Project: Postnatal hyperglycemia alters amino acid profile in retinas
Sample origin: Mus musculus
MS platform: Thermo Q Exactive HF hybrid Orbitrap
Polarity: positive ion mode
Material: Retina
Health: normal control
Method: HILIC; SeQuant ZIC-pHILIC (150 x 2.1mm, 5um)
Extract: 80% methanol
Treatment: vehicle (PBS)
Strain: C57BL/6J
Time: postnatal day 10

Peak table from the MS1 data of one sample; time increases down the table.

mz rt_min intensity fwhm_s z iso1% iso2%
270.119 9.92 1.4e5 16 - - -
276.051 9.92 9.5e4 14 - - -
201.016 9.92 5.7e4 8 - - -
169.058 9.92 5.4e4 14 - - -
255.008 9.92 4.4e4 17 - - -
244.079 9.92 4.3e4 8 - - -
222.998 9.92 3.8e4 8 - - -
88.022 9.92 3.3e4 11 - - -
213.123 9.94 3.9e5 14 - - -
254.069 9.94 2.9e5 29 - - -
344.088 9.94 1.9e5 12 1 13 -
147.076 9.94 1.1e5 12 - - -
350.101 9.94 1.1e5 15 1 24 -
194.049 9.94 8.0e4 11 - - -
100.113 9.94 7.9e4 60 - - -
160.108 9.94 7.8e4 11 - - -
372.083 9.94 6.9e4 8 - - -
276.155 9.94 5.1e4 7 - - -
343.234 9.94 4.1e4 14 - - -
366.070 9.94 3.6e4 8 - - -
202.227 9.94 3.3e4 46 - - -
291.155 9.96 7.0e4 8 - - -
149.027 9.96 4.2e4 10 - - -
131.082 9.96 4.2e4 11 - - -
192.086 9.96 3.2e4 11 - - -
207.080 9.96 3.2e4 10 - - -
134.118 9.96 3.1e4 16 - - -
385.267 9.96 3.0e4 10 - - -
182.048 9.99 5.0e4 12 - - -
89.035 9.99 4.7e4 14 - - -
145.097 9.99 4.4e4 18 - - -
183.074 9.99 3.2e4 17 - - -
156.102 9.99 3.1e4 8 - - -
163.054 10.01 1.3e5 53 - - -
193.068 10.01 3.7e4 14 - - -
104.090 10.03 8.7e4 24 - - -
212.064 10.03 4.6e4 30 - - -
148.034 10.03 3.6e4 14 - - -
190.082 10.06 5.5e4 14 - - -
248.113 10.08 2.6e5 14 1 9 -
147.022 10.08 8.4e4 15 - - -
80.949 10.10 2.1e5 25 - - -
275.135 10.10 1.2e5 20 - - -
104.052 10.10 1.1e5 8 - - -
82.946 10.10 5.9e4 22 - - -
102.128 10.12 1.4e5 83 - - -
357.213 10.12 1.0e5 37 1 17 -
104.090 10.12 1.0e5 17 - - -
349.117 10.12 8.0e4 30 - - -
269.088 10.12 7.7e4 38 - - -
126.896 10.12 4.6e4 14 - - -
185.053 10.12 4.4e4 24 - - -
124.898 10.12 4.1e4 13 - - -
214.091 10.14 2.5e5 40 1 7 -
453.123 10.14 9.9e4 18 1 16 -
204.098 10.14 7.6e4 24 - - -
163.071 10.14 6.6e4 17 - - -
169.133 10.14 5.6e4 24 - - -
212.151 10.14 5.4e4 35 - - -
330.129 10.14 4.9e4 13 - - -
429.208 10.14 3.9e4 15 - - -
422.106 10.14 3.1e4 20 - - -
384.150 10.17 3.2e5 14 1 12 -
431.141 10.17 2.8e5 12 1 16 -
292.102 10.17 2.4e5 15 - - -
401.177 10.17 8.5e4 14 1 14 -
104.052 10.17 8.0e4 13 - - -
309.129 10.17 6.4e4 12 - - -
222.097 10.17 6.3e4 15 - - -
337.160 10.17 4.2e4 10 - - -
265.085 10.17 4.0e4 39 - - -
366.139 10.17 3.2e4 14 - - -
395.166 10.17 3.1e4 11 - - -
230.113 10.19 3.1e5 14 1 9 -
178.071 10.19 6.5e4 12 - - -
118.064 10.19 3.8e4 10 - - -
276.065 10.19 3.4e4 12 - - -
214.099 10.19 3.1e4 47 - - -
247.079 10.22 4.8e4 16 - - -
713.068 10.22 3.6e4 10 - - -
272.134 10.22 3.1e4 14 - - -
176.078 10.24 1.2e5 11 - - -
225.071 10.24 9.6e4 33 - - -
203.139 10.24 8.0e4 14 - - -
290.182 10.24 4.1e4 16 - - -
265.103 10.24 3.4e4 14 - - -
208.045 10.24 3.2e4 28 - - -
168.077 10.26 2.0e5 15 1 7 -
87.045 10.26 1.4e5 15 - - -
238.992 10.26 1.2e5 18 - - -
257.589 10.26 1.0e5 15 2 23 -
447.220 10.26 8.1e4 19 1 19 -
194.084 10.26 7.1e4 50 - - -
212.039 10.26 5.7e4 28 - - -
184.073 10.26 5.1e4 14 - - -
200.113 10.26 4.5e4 19 - - -
198.124 10.26 3.7e4 49 - - -
183.086 10.29 2.9e5 16 1 5 -
185.165 10.29 2.8e5 26 - - -
90.040 10.29 1.3e5 5 - - -
90.071 10.29 7.9e4 8 - - -
339.077 10.29 5.0e4 12 - - -
240.989 10.29 4.0e4 17 - - -
165.076 10.29 3.4e4 19 - - -
129.055 10.29 3.1e4 18 - - -
290.134 10.31 3.0e5 15 1 10 -
170.042 10.31 6.5e4 12 - - -
260.973 10.31 5.4e4 19 - - -
441.155 10.31 4.7e4 18 - - -
177.087 10.33 7.4e4 16 - - -
188.066 10.33 3.1e4 12 - - -
90.071 10.35 1.5e5 5 - - -
212.175 10.37 1.2e5 38 1 13 -
354.077 10.37 7.2e4 15 1 16 -
317.193 10.37 4.8e4 15 - - -
333.098 10.37 4.5e4 15 - - -
309.042 10.37 4.4e4 16 - - -
212.040 10.37 3.9e4 12 - - -
219.084 10.37 3.8e4 16 - - -
106.087 10.37 3.5e4 40 - - -
203.015 10.40 3.3e5 21 - - -
104.090 10.40 1.9e5 19 - - -
312.116 10.40 7.5e4 20 1 12 -
276.108 10.40 5.7e4 47 - - -
204.032 10.40 4.4e4 17 - - -
666.132 10.40 4.0e4 21 - - -
188.103 10.40 3.4e4 17 - - -
104.052 10.42 1.9e5 13 - - -
233.106 10.42 1.6e5 17 - - -
205.015 10.44 3.5e4 13 - - -
286.139 10.46 1.2e5 29 - - -
315.158 10.46 5.9e4 18 - - -
247.140 10.49 2.0e5 14 1 10 -
132.102 10.49 1.8e5 15 - - -
97.992 10.49 5.1e4 24 - - -
346.124 10.52 7.3e4 18 - - -
263.111 10.52 5.2e4 14 - - -
111.056 10.52 4.4e4 50 - - -
126.053 10.52 3.9e4 15 - - -
128.954 10.54 2.6e5 13 - - -
114.092 10.54 2.0e5 56 1 6 -
232.042 10.54 2.0e5 24 - - -
210.061 10.54 1.8e5 44 - - -
223.081 10.54 1.3e5 17 - - -
258.064 10.54 7.7e4 33 - - -
219.047 10.54 7.3e4 13 - - -
235.080 10.54 6.6e4 26 - - -
236.149 10.54 5.8e4 19 - - -
97.029 10.54 5.0e4 15 - - -
368.106 10.54 4.9e4 17 - - -
191.054 10.54 4.2e4 13 - - -
280.046 10.54 3.4e4 31 - - -
351.158 10.54 3.4e4 18 - - -
206.048 10.56 3.6e5 15 - - -
213.084 10.56 3.1e5 13 - - -
113.108 10.56 3.0e5 18 - - -
264.077 10.56 2.9e5 15 1 17 -
258.118 10.56 2.8e5 17 1 10 -
233.915 10.56 1.9e5 13 1 9 99
132.103 10.56 1.5e5 6 - - -
205.118 10.56 1.1e5 15 - - -
130.967 10.56 9.0e4 23 - - -
128.071 10.56 6.0e4 13 - - -
208.064 10.56 5.8e4 14 - - -
187.060 10.56 4.7e4 14 - - -
132.964 10.59 4.6e4 9 - - -
130.050 10.59 3.5e4 14 - - -
143.081 10.61 1.3e5 15 - - -
214.032 10.61 4.8e4 15 - - -
173.092 10.61 4.4e4 13 - - -
233.149 10.61 3.8e4 13 - - -
145.013 10.61 3.7e4 13 - - -
211.019 10.61 3.3e4 9 - - -
187.107 10.61 3.0e4 14 - - -
163.133 10.63 1.3e5 58 - - -
174.076 10.63 1.2e5 15 - - -
279.047 10.63 1.0e5 18 - - -
150.058 10.63 9.5e4 10 - - -
146.165 10.63 5.7e4 20 - - -
474.162 10.63 5.1e4 13 - - -
205.025 10.63 5.0e4 12 - - -
220.093 10.63 4.4e4 12 - - -
148.043 10.63 4.3e4 8 - - -
261.175 10.63 4.2e4 16 - - -
162.984 10.63 4.1e4 16 - - -
790.105 10.63 3.9e4 7 - - -
129.066 10.63 3.9e4 10 - - -
227.007 10.63 3.9e4 13 - - -
212.150 10.63 3.9e4 15 - - -
237.911 10.63 3.1e4 13 - - -
284.080 10.66 2.9e5 13 1 9 -
768.123 10.66 2.2e5 15 - - -
183.043 10.66 2.1e5 16 - - -
139.018 10.66 2.0e5 33 - - -
309.129 10.66 1.8e5 12 - - -
401.214 10.66 1.3e5 12 1 24 -
146.081 10.66 1.1e5 10 - - -
148.097 10.66 1.1e5 21 - - -
306.061 10.66 8.8e4 13 - - -
559.159 10.66 8.4e4 7 - - -
